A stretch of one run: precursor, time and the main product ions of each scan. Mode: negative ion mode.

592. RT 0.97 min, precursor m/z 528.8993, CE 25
89.024 164
104.954 89
112.985 315
157.011 999
213.994 274
225.000 217
240.930 110
292.988 126

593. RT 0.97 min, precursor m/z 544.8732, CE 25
85.075 102
89.024 135
102.956 151
104.954 242
112.985 391
146.981 111
157.011 999
196.771 119
215.893 216
225.001 155
229.793 113
233.204 134
260.099 122
477.662 126

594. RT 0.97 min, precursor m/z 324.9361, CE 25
89.024 999
102.956 196
104.105 80
104.953 772
112.985 283
157.012 885
172.986 102

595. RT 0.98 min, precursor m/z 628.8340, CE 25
143.986 299
157.011 999
192.018 258
217.939 375
235.877 293
534.892 301

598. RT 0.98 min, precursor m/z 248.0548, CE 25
112.985 63
118.050 83
146.961 162
180.066 999
202.004 423
202.048 241
248.054 72

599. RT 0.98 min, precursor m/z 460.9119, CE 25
89.024 264
101.881 95
102.956 91
104.953 153
112.985 328
157.012 999
217.011 108
225.000 122
240.928 125
308.135 89
419.370 99

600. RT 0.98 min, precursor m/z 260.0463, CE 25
89.024 443
97.996 114
119.054 158
130.087 349
148.044 183
194.085 133
202.049 264
214.015 184
230.036 133
232.051 323
260.046 999

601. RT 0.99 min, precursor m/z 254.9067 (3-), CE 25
94.147 63
102.956 999
103.682 47
105.143 50
112.985 141
120.872 54
127.774 57
186.930 244
186.942 53
218.114 56
386.943 60

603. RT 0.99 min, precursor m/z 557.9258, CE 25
85.076 311
112.985 471
157.012 442
186.039 999
287.191 367
426.507 370

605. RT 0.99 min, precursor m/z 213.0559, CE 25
93.034 86
125.129 83
128.959 481
197.994 113
213.054 999

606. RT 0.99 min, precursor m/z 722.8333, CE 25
89.023 877
112.985 859
146.983 761
157.012 999
180.973 717

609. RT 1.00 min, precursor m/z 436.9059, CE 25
96.077 487
112.985 672
157.012 607
164.927 999
186.883 474
201.038 477

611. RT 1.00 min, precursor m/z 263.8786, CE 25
75.997 22
117.117 25
117.904 22
128.035 21
143.117 21
165.979 514
180.067 123
192.964 21
263.878 999

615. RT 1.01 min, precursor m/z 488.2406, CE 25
112.985 999
124.168 90
136.098 76
216.807 110

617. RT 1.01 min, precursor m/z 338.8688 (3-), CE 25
102.956 999
112.985 254
147.449 86
170.944 126
176.522 86
217.925 97
224.986 100
254.922 149
271.071 109
382.559 96
456.569 90
491.382 99
954.209 103

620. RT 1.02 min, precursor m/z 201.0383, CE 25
89.024 999
201.038 92

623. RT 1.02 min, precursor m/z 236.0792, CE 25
79.939 399
87.925 18
103.920 63
132.048 319
146.938 21
168.027 62
188.111 130
190.928 17
204.106 20
236.079 999

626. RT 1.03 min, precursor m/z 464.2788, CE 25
89.024 999
137.997 54
159.959 59
174.956 102
260.047 96
307.894 67
339.303 61

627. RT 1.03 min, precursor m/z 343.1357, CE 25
119.050 138
119.101 65
135.045 999
146.982 71
174.956 280
201.038 66
216.942 116
223.077 446
239.184 60
302.761 63
343.135 251

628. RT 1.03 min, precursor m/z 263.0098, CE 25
89.023 262
126.904 137
137.817 137
148.918 179
172.977 270
190.987 205
217.932 153
233.001 141
235.016 324
253.997 141
263.011 999

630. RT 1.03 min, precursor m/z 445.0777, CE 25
76.999 156
89.024 248
93.034 194
104.953 262
105.062 144
112.985 249
149.060 150
152.005 121
157.011 999
271.078 141
287.072 379
288.080 363
396.073 135
421.741 146
445.073 652

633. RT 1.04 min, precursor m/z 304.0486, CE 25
79.939 332
108.942 999
137.006 47
138.105 41
148.022 119
161.009 47
164.017 56
210.093 68
216.009 69
221.260 53
236.015 59
238.071 61
252.049 115
256.080 89
268.027 501
304.045 492

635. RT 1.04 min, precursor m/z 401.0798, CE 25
112.985 999
164.927 87
180.973 139
248.962 83
265.150 51
313.099 123
331.110 326
357.089 285

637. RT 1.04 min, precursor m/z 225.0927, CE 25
89.024 788
101.023 32
112.985 313
119.035 51
126.905 91
131.012 174
156.895 53
156.999 57
157.012 455
179.056 35
225.093 999

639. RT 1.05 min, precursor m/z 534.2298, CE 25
82.953 355
86.036 346
99.951 321
115.920 999
145.176 417
158.975 664
169.925 363
217.929 476
376.075 373
480.192 374
528.369 510

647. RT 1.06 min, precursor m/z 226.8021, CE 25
100.978 24
104.108 26
115.920 47
126.904 32
130.983 82
151.183 23
158.978 555
164.927 30
165.791 29
180.913 75
181.072 161
226.802 999

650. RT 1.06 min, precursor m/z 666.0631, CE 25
112.985 18
166.138 11
217.924 14
245.257 11
336.077 13
666.063 999

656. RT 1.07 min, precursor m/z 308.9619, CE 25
75.882 83
89.024 655
99.008 121
104.953 999
112.985 233
157.012 721
174.956 194
178.950 193
179.107 175
209.156 173
214.856 242
219.176 100
295.911 95
301.907 140

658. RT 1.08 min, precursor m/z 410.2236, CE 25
106.452 320
138.874 387
140.515 314
174.956 479
190.926 404
214.359 999

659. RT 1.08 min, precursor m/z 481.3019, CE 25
96.959 123
139.844 95
214.019 203
214.042 294
481.301 999

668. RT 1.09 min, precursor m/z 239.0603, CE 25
93.034 48
101.060 60
102.956 355
145.029 53
154.063 225
167.144 54
195.139 999
223.029 508

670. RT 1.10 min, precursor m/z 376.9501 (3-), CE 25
89.024 234
94.367 114
103.372 142
104.953 345
112.984 166
113.914 127
118.314 124
125.328 125
157.011 999
230.686 121
265.149 411
320.060 203
368.101 136
689.303 138
891.972 146

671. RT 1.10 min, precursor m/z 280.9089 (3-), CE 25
98.201 187
112.985 999
128.959 208
164.928 193
183.873 178
310.850 199

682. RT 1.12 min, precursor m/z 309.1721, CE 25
75.889 57
89.024 335
99.008 173
104.953 695
105.118 77
112.985 104
157.012 291
172.940 83
174.957 139
178.949 129
179.107 125
183.138 76
209.155 81
214.245 196
219.176 152
240.966 81
309.176 999

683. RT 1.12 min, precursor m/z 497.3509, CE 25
157.011 697
170.115 510
221.156 539
293.179 999
293.730 460
361.164 737
436.109 377

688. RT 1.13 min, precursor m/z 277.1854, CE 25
95.917 38
174.956 57
208.954 259
277.185 999

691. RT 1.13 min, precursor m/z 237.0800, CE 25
79.939 373
94.924 302
140.095 163
168.920 165
185.804 153
193.121 231
237.083 999

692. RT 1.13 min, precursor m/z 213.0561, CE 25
145.098 278
155.065 234
158.198 148
213.054 999

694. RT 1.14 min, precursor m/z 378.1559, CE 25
123.863 61
134.845 74
170.115 75
174.956 999
242.945 160
264.020 85

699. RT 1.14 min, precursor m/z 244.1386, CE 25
80.972 147
99.925 275
146.961 232
174.956 432
175.959 999
176.009 269
176.044 901
176.900 235
216.076 439
244.138 231

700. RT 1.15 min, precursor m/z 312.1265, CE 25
100.967 558
118.050 205
134.047 394
142.026 143
174.956 508
175.959 982
176.009 373
181.919 167
215.118 246
244.033 252
244.139 999
250.719 158
312.129 466

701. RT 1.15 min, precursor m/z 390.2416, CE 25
77.908 37
102.956 124
112.985 58
138.042 35
174.956 85
186.039 141
195.941 36
214.927 75
260.046 108
390.241 999

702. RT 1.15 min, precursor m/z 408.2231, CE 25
112.985 69
127.168 67
140.091 73
174.957 129
188.875 70
203.983 145
215.918 150
408.222 999

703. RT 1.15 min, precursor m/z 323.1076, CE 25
90.000 77
92.965 71
102.956 999
112.985 235
174.956 359
186.927 153
186.941 106
254.923 343
265.148 495
323.106 94

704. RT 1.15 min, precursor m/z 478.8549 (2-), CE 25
99.481 353
119.763 335
153.274 362
174.956 999
204.786 369
242.943 493
274.904 429
756.168 396
886.681 519

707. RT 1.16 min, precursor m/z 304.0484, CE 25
79.939 301
92.935 329
108.941 859
174.956 999
235.928 255
236.016 363
268.026 359
304.046 492

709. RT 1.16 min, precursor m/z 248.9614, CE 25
112.985 999
180.912 88
180.923 50

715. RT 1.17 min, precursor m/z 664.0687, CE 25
78.554 207
79.338 195
86.323 217
99.914 204
215.316 501
342.375 235
664.071 999

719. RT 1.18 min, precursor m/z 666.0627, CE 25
104.000 9
126.008 8
215.164 19
387.821 11
511.499 10
666.062 999

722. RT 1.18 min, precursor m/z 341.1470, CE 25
76.948 96
89.024 97
110.033 101
112.984 91
115.046 85
137.839 88
146.982 129
182.196 95
196.994 95
239.042 999
257.052 123
281.089 945
299.099 262
341.149 782

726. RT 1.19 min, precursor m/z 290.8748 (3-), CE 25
99.050 269
136.275 293
154.898 880
154.989 329
160.977 424
164.927 805
174.956 999
195.109 327
214.816 743
248.923 352
370.608 353
510.687 345
794.039 372

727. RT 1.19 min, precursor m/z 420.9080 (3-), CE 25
75.661 271
80.964 635
81.202 279
86.110 258
148.957 412
167.994 284
190.623 305
216.944 963
237.132 285
284.933 999
474.340 289
934.925 346

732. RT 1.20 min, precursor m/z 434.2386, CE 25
80.143 27
96.639 25
174.955 76
176.496 32
215.336 54
252.415 26
434.238 999

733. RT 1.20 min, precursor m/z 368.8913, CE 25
133.160 53
164.927 999
174.957 377
216.257 83
232.914 234
267.172 186
301.160 113
311.169 176

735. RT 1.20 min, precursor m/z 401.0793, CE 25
111.094 72
112.985 999
174.956 107
180.973 159
214.159 136
248.905 167
307.027 103
313.099 434
331.111 691
357.090 516

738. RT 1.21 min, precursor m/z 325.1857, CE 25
104.953 111
111.013 28
146.960 43
174.956 67
188.949 61
189.007 62
193.171 29
325.185 999

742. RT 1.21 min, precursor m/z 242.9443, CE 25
146.961 239
174.956 999

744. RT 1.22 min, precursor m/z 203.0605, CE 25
114.938 80
116.050 41
118.966 95
156.999 210
161.013 999
203.060 238

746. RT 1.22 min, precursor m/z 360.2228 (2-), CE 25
112.984 53
113.277 39
133.103 39
145.140 45
157.011 176
198.256 44
203.134 40
213.895 129
360.222 999
416.009 45
427.739 44
670.905 55

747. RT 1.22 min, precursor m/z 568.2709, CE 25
78.958 74
121.139 74
146.845 74
152.995 999
481.240 280

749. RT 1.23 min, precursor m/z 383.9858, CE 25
101.686 272
120.634 268
129.602 292
143.793 267
248.010 999

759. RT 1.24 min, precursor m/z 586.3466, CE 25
301.217 999
303.742 180
341.017 162
526.298 476

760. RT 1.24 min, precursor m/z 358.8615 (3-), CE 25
154.899 572
164.927 999
183.405 368
222.886 644
269.598 345
291.204 716
901.908 417
915.178 420

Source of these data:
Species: Homo sapiens
Acquired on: ABI Sciex 6600 TripleTOF
Genotype: wild type
Strain: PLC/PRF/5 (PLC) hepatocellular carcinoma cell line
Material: Cultured cells
This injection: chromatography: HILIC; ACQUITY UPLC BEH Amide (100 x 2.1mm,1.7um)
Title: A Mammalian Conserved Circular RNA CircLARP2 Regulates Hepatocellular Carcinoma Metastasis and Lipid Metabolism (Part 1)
